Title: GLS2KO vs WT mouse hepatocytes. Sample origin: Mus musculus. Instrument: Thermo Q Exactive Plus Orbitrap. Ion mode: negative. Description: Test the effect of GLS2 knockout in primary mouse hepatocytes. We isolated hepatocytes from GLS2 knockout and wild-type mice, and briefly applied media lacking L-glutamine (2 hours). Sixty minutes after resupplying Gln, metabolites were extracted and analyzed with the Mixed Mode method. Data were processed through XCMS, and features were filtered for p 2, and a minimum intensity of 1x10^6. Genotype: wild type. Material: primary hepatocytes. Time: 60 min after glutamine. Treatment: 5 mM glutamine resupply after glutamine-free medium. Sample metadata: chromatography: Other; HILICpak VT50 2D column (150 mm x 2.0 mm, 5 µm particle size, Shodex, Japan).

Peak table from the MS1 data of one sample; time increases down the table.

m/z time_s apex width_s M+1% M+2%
127.6023 1739 5.4e4 12 - -
127.0518 1740 6.6e4 5 - -
126.7592 1740 2.0e5 5 - -
72.9932 1744 6.3e4 5 - -
126.9247 1745 5.8e4 7 - -
126.7594 1746 1.1e5 8 - -
126.8848 1747 5.5e4 11 - -
91.0037 1750 1.9e5 29 - -
378.9190 1750 8.0e4 103 - -
72.9932 1750 6.5e4 17 - -
310.9312 1750 1.2e5 103 6 -
126.9252 1751 5.5e4 14 - -
146.9612 1753 2.7e5 71 - -
372.0231 1753 6.0e4 93 13 -
126.2133 1753 5.0e4 6 - -
127.6024 1753 4.9e4 6 - -
126.9254 1756 5.5e4 15 - -
176.9605 1758 5.2e4 61 - -
126.8852 1759 6.6e4 10 - -
126.8580 1759 4.5e4 10 - -
126.9515 1763 4.4e4 12 - -
178.9491 1764 8.7e4 63 - -
304.9143 1765 2.7e5 38 - -
126.7592 1765 2.1e5 6 - -
204.9668 1765 1.1e5 79 - -
372.9020 1765 1.1e5 34 - -
304.0354 1765 6.5e4 45 - -
440.8896 1765 6.3e4 44 - -
126.2141 1765 4.5e4 8 - -
75.0751 1766 4.3e4 5 - -
127.0520 1767 1.1e5 14 - -
164.9273 1768 4.4e4 43 - -
126.8583 1772 4.6e4 14 - -
91.0037 1774 1.9e5 20 - -
126.7588 1775 2.9e5 8 - -
126.8847 1775 7.0e4 3 - -
126.9249 1776 5.3e4 3 - -
127.0511 1777 2.7e5 9 - -
127.0519 1779 1.2e5 5 - -
83.0252 1779 1.2e5 95 - -
126.7596 1779 1.1e5 4 - -
72.9931 1779 8.2e4 26 - -
101.0244 1779 8.0e4 40 - -
126.7590 1781 1.7e5 5 - -
126.9248 1782 4.6e4 10 - -
126.8852 1783 5.1e4 9 - -
126.8582 1783 4.7e4 10 - -
69.0095 1786 8.7e4 43 - -
76.0122 1786 7.0e4 4 - -
272.9542 1787 4.8e4 149 - -
362.7148 1788 1.9e5 26 - -
126.9250 1788 5.0e4 4 - -
126.7597 1790 1.5e5 7 - -
127.0519 1790 1.5e5 8 - -
127.0510 1792 3.1e5 5 - -
91.0037 1792 1.5e5 4 - -
360.7152 1794 2.0e5 30 - -
126.7589 1799 2.5e5 7 - -
91.0037 1799 2.0e5 13 - -
89.0245 1799 1.5e5 87 - -
72.9932 1799 7.2e4 15 - -
101.0245 1799 7.2e4 22 - -
275.0885 1802 5.9e4 7 9 -
126.8851 1804 4.5e4 15 - -
126.7592 1805 2.4e5 5 - -
127.0511 1806 2.2e5 5 - -
91.0037 1808 1.7e5 12 3 -
127.0509 1809 2.5e5 6 - -
126.7587 1809 2.3e5 5 - -
72.9931 1809 7.8e4 13 - -
126.7589 1812 1.7e5 9 - -
126.9253 1814 4.4e4 10 - -
126.7596 1817 7.3e4 4 - -
115.0037 1818 8.6e4 16 5 -
126.9250 1818 4.5e4 6 - -
127.0520 1819 7.3e4 9 - -
126.7588 1824 1.9e5 8 - -
91.0037 1826 1.7e5 15 - -
175.0806 1827 5.1e4 607 - -
127.0512 1829 3.0e5 5 - -
146.9612 1829 8.8e4 94 - -
69.0095 1832 7.0e4 18 - -
128.0353 1833 1.4e5 111 - -
101.0245 1833 7.2e4 44 - -
98.0248 1833 5.6e4 119 - -
126.7592 1834 2.6e5 5 - -
91.0037 1834 1.7e5 14 - -
72.9932 1834 9.8e4 29 - -
74.9424 1834 5.4e4 4 - -
127.0519 1836 9.8e4 5 - -
126.7599 1836 7.9e4 10 - -
127.0510 1838 2.6e5 5 - -
126.7588 1838 2.3e5 8 - -
127.0510 1842 2.4e5 5 - -
74.9423 1842 5.2e4 8 - -
75.0751 1842 4.6e4 6 - -
91.0037 1847 1.6e5 7 - -
253.8096 1847 5.9e4 122 - -
126.7587 1851 2.2e5 6 - -
126.7598 1851 6.7e4 9 - -
91.0037 1855 1.5e5 10 - -
204.9668 1855 5.7e4 25 - -
69.0095 1857 6.8e4 25 - -
126.7595 1859 1.4e5 4 - -
127.0518 1859 1.3e5 5 - -
127.0511 1860 1.7e5 5 - -
127.0508 1865 1.3e5 6 - -
91.0037 1866 1.7e5 9 - -
72.9932 1867 9.4e4 34 - -
126.9247 1867 4.4e4 4 - -
127.0516 1868 6.1e4 6 - -
126.7588 1870 1.6e5 18 - -
127.0510 1871 2.1e5 4 - -
126.7600 1872 4.9e4 4 - -
69.0095 1876 6.1e4 9 - -
127.0522 1876 4.8e4 7 - -
204.9668 1877 5.4e4 48 - -
242.0648 1878 1.8e5 149 - -
128.0353 1878 1.6e5 177 - -
310.0523 1878 8.9e4 136 - -
170.0436 1878 8.2e4 150 - -
126.8849 1878 5.3e4 5 - -
126.9249 1878 4.6e4 5 - -
89.0245 1879 1.9e5 73 - -
126.7597 1879 8.0e4 7 - -
127.0513 1882 1.5e5 5 - -
128.9595 1883 6.3e4 391 - -
127.0509 1886 1.5e5 4 - -
76.0122 1888 8.0e4 4 - -
127.0508 1891 1.1e5 3 - -
142.9962 1893 3.0e5 133 3 1
91.0037 1893 2.1e5 43 - -
83.0252 1893 1.1e5 34 - -
116.0354 1893 8.5e4 86 - -
172.9106 1893 5.1e4 41 - -
98.0248 1893 5.0e4 41 - -
72.9932 1894 1.0e5 42 - -
101.0245 1894 6.1e4 50 - -
92.0255 1894 5.2e4 27 - -
127.0515 1896 1.5e5 4 - -
126.7588 1896 1.4e5 12 - -
69.0095 1907 6.0e4 21 - -
127.0511 1908 1.5e5 12 - -
89.0245 1914 2.3e5 75 - -
173.0068 1914 1.6e5 103 - -
116.0354 1914 8.2e4 10 - -
91.0037 1916 1.7e5 24 - -
248.9606 1916 1.7e5 104 - -
316.9483 1916 1.0e5 92 - -
83.0252 1916 9.7e4 95 - -
126.0310 1916 8.8e4 360 - -
172.0981 1916 7.4e4 87 - -
98.0248 1916 5.2e4 12 - -
384.9360 1916 4.5e4 93 - -
127.0511 1916 2.0e5 8 - -
126.7600 1917 5.4e4 5 - -
126.7589 1920 1.6e5 10 - -
127.0521 1924 5.8e4 7 - -
633.1293 1926 2.9e5 6 21 6
655.1110 1926 1.1e5 8 20 7
111.0089 1926 8.0e4 5 - -
677.0952 1926 6.1e4 9 16 -
127.0513 1929 2.2e5 6 - -
126.7591 1929 1.6e5 4 - -
119.0351 1929 1.1e5 41 - -
75.0752 1929 6.3e4 5 - -
74.9423 1930 4.8e4 6 - -
72.9932 1932 1.0e5 28 - -
103.0401 1932 8.7e4 25 - -
116.0354 1932 8.3e4 17 - -
69.0095 1932 5.9e4 11 - -
92.0255 1932 4.6e4 24 - -
102.0197 1932 4.6e4 145 - -
87.0088 1932 4.6e4 52 - -
98.0248 1932 4.3e4 24 - -
69.0095 1939 4.8e4 6 - -
127.0519 1940 7.6e4 6 - -
126.7598 1940 5.8e4 10 - -
211.8828 1946 5.3e4 111 - -
91.0037 1947 1.6e5 12 - -
116.0354 1947 7.5e4 9 - -
69.0095 1950 5.3e4 11 - -
127.0148 1951 5.3e4 129 - -
380.7146 1951 2.2e5 130 - -
142.9962 1954 2.8e5 27 4 1
126.7595 1954 1.1e5 4 - -
127.0518 1954 1.0e5 6 - -
72.9931 1954 8.0e4 5 - -
76.0122 1954 7.3e4 5 - -
103.0401 1954 7.1e4 5 4 -
127.0513 1955 1.6e5 4 - -
126.7596 1955 7.0e4 5 - -
69.0095 1955 5.1e4 18 - -
98.0248 1955 4.4e4 57 4 -
100.9461 1962 2.0e5 54 - -
144.0666 1962 1.2e5 191 - -
378.0401 1962 4.4e4 157 12 -
127.0148 1965 5.7e4 9 - -
92.0255 1965 4.4e4 15 - -
127.0509 1968 2.1e5 9 - -
126.7588 1969 2.0e5 10 - -
116.0354 1969 8.2e4 114 - -
85.0044 1970 3.0e5 55 - -
91.0037 1970 1.6e5 33 - -
128.9596 1970 5.1e4 118 - -
182.9887 1971 1.1e5 84 - -
629.1380 1972 5.4e4 6 20 -
126.7592 1975 1.3e5 8 - -
69.0095 1975 5.0e4 11 - -
127.0513 1976 1.3e5 5 - -
92.0255 1976 5.0e4 32 - -
126.7587 1981 1.3e5 6 - -
127.0514 1987 1.3e5 5 - -
248.9605 1989 1.4e5 179 - -
378.9190 1990 6.2e4 180 7 -
126.7588 1991 2.1e5 8 - -
127.0510 1991 1.8e5 5 - -
74.9423 1991 4.9e4 8 - -
102.0197 1991 4.3e4 38 - -
310.9313 1992 7.8e4 179 - -
69.0095 1993 4.6e4 7 - -
127.0508 1998 1.3e5 6 - -
127.0148 1998 7.0e4 41 - -
101.0245 1998 4.3e4 46 - -
89.0245 1999 2.4e5 55 - -
91.0037 1999 1.7e5 22 - -
126.7589 1999 1.6e5 5 - -
127.0514 1999 9.5e4 4 - -
72.9932 1999 8.6e4 55 - -
103.0401 1999 6.4e4 32 - -
69.0095 1999 4.6e4 10 - -
126.7596 2004 6.9e4 7 - -
127.0510 2008 1.4e5 14 - -
128.9595 2012 4.5e4 13 - -
127.0519 2013 6.3e4 4 - -
126.7597 2013 6.0e4 3 - -
102.0561 2017 2.1e5 137 - -
100.9461 2017 1.3e5 75 - -
316.9483 2017 9.1e4 179 - -
253.8096 2017 5.4e4 168 - -
384.9360 2017 4.6e4 172 - -
92.0255 2017 4.4e4 25 - -
91.0037 2018 1.7e5 7 - -
69.0095 2018 4.4e4 24 - -
91.0037 2024 1.5e5 5 - -
126.7595 2026 4.6e4 7 - -
76.0122 2026 6.7e4 4 - -
127.0148 2036 6.0e4 11 - -
91.0037 2037 1.5e5 12 - -
172.9580 2037 5.9e4 142 - -
103.0401 2037 5.2e4 91 - -
127.0511 2038 1.0e5 6 - -
126.7587 2042 1.3e5 4 - -
127.0508 2042 1.1e5 4 - -
127.0516 2045 4.7e4 4 - -
91.0037 2048 1.5e5 6 - -
180.9733 2049 1.2e5 174 - -
128.9595 2049 5.2e4 150 - -
126.7591 2050 1.1e5 5 - -
142.9962 2051 3.1e5 404 - -
85.0044 2051 2.7e5 82 - -
91.0037 2051 1.8e5 5 - -
72.9931 2051 9.0e4 230 - -
127.0148 2051 7.0e4 23 - -
83.0251 2051 6.1e4 44 - -
102.0197 2051 4.8e4 39 - -
91.0037 2057 1.5e5 21 - -
126.7588 2060 1.2e5 6 - -
127.0510 2060 1.1e5 5 - -
126.7589 2067 1.0e5 7 - -
87.0088 2067 4.4e4 16 - -
76.0122 2068 6.7e4 4 - -
127.0511 2075 7.1e4 6 - -
91.0037 2077 1.4e5 33 - -
127.0512 2078 1.1e5 5 - -
116.0354 2084 7.4e4 61 - -
172.9580 2084 5.9e4 22 - -
126.7588 2093 9.5e4 7 - -
127.0509 2093 9.4e4 5 - -
172.9580 2098 5.0e4 14 - -
742.0716 2112 1.3e5 10 22 7
127.0510 2118 4.7e4 8 - -
102.0197 2121 4.7e4 40 - -
606.0754 2123 1.1e5 19 18 5
172.9580 2123 4.8e4 14 - -
91.0037 2128 1.2e5 8 - -
126.7587 2128 6.3e4 15 - -
172.9580 2128 5.1e4 6 - -
116.0354 2131 6.9e4 318 - -
127.0510 2133 8.6e4 5 - -
126.7587 2145 5.9e4 11 - -
173.0068 2160 2.3e5 963 - -
91.0037 2160 1.1e5 12 - -
126.7588 2160 4.4e4 9 - -
318.7377 2165 1.4e5 66 - -
172.9580 2165 5.4e4 11 - -
91.0037 2169 1.1e5 23 - -
126.0310 2169 4.8e4 259 - -
127.0510 2178 4.9e4 4 - -
126.7586 2178 4.9e4 4 - -
172.9580 2181 5.9e4 16 - -
184.9857 2183 3.0e5 18 3 1
206.9677 2183 6.6e4 17 - -
127.0148 2193 8.3e4 143 - -
172.9580 2193 6.0e4 19 - -
91.0037 2199 9.7e4 14 - -
91.0037 2204 1.1e5 9 - -
76.0123 2204 5.0e4 4 - -
127.0509 2205 5.9e4 4 - -
126.7587 2205 4.8e4 13 - -
91.0037 2211 9.6e4 7 - -
172.9580 2211 5.6e4 7 - -
565.0493 2212 6.3e4 22 - -
172.9580 2228 5.1e4 12 - -
91.0037 2231 1.1e5 15 - -
172.9580 2236 5.4e4 17 - -
91.0037 2239 9.6e4 13 - -
91.0037 2251 1.2e5 27 - -
172.9580 2251 5.7e4 13 - -
127.0510 2255 4.4e4 9 - -
72.9932 2261 4.9e4 7 - -
172.9580 2264 5.1e4 12 - -
76.0122 2265 4.6e4 4 - -
89.0245 2278 3.4e5 341 - -
172.9580 2278 5.0e4 9 - -
85.0044 2278 4.5e4 197 - -
91.0037 2291 1.2e5 17 - -
172.9580 2298 5.0e4 13 - -
126.7586 2311 4.8e4 14 - -
127.0511 2316 5.0e4 15 - -
172.9581 2316 4.9e4 8 - -
126.7587 2327 4.5e4 5 - -
127.0148 2330 1.0e5 197 - -
172.9580 2330 5.6e4 9 - -
72.9932 2330 5.4e4 58 - -
172.9580 2352 5.2e4 23 - -
127.0510 2352 5.2e4 5 - -
76.0122 2352 4.7e4 7 - -
126.7586 2352 4.5e4 5 - -
426.0227 2367 2.0e5 25 - -
172.9580 2369 5.4e4 11 - -
72.9931 2373 4.6e4 26 - -
89.0245 2383 3.1e5 49 - -
172.9580 2383 5.4e4 6 - -
91.0037 2385 1.2e5 107 - -
172.9580 2390 5.3e4 11 - -
127.0510 2399 5.0e4 8 - -
126.7590 2401 5.9e4 4 - -
172.9580 2402 5.3e4 6 - -
91.0037 2404 1.2e5 46 - -
126.7587 2404 5.1e4 9 - -
127.0511 2405 5.4e4 3 - -
172.9580 2411 5.5e4 28 - -
72.9932 2420 4.5e4 46 - -
89.0245 2431 3.1e5 46 - -
172.9580 2440 4.8e4 14 - -
76.0122 2447 4.8e4 6 - -
89.0245 2450 3.2e5 68 - -
126.7588 2450 7.3e4 4 - -
127.0510 2450 6.7e4 15 - -
72.9932 2450 4.9e4 7 - -
172.9580 2450 4.9e4 5 - -
91.0037 2457 1.3e5 33 - -
72.9932 2457 4.7e4 61 - -
172.9580 2459 4.7e4 11 - -
166.9752 2460 4.5e4 24 - -
98.9491 2472 1.1e5 312 - -
116.0354 2473 6.5e4 370 - -
172.9580 2485 4.6e4 7 - -
172.9580 2491 5.7e4 7 - -
91.0037 2493 1.3e5 46 - -
127.0511 2496 5.8e4 7 - -
172.9580 2504 4.8e4 11 - -
172.9580 2518 5.0e4 10 - -
172.9580 2535 5.2e4 18 - -
91.0037 2537 1.2e5 15 - -
172.9580 2543 4.6e4 5 - -
126.7587 2548 5.0e4 4 - -
127.0512 2549 7.0e4 5 - -
172.9580 2549 5.5e4 27 - -
72.9932 2567 4.5e4 44 - -
89.0245 2576 3.4e5 66 - -
142.9962 2576 2.1e5 370 - -
172.9580 2576 5.4e4 16 - -
126.0310 2576 4.4e4 66 - -
102.0561 2577 1.6e5 567 - -
126.7587 2577 5.9e4 4 - -
127.0509 2578 5.6e4 4 - -
127.0148 2584 1.0e5 423 - -
127.0511 2591 6.1e4 8 - -
126.7586 2591 5.7e4 7 - -
172.9580 2595 4.8e4 10 - -
172.9580 2602 5.0e4 6 - -
127.0510 2616 4.9e4 15 - -
126.7588 2617 4.7e4 10 - -
172.9580 2627 5.0e4 24 - -
126.7587 2636 5.9e4 8 - -
127.0510 2647 5.6e4 6 - -
172.9580 2647 4.9e4 14 - -
172.9580 2663 5.3e4 8 - -
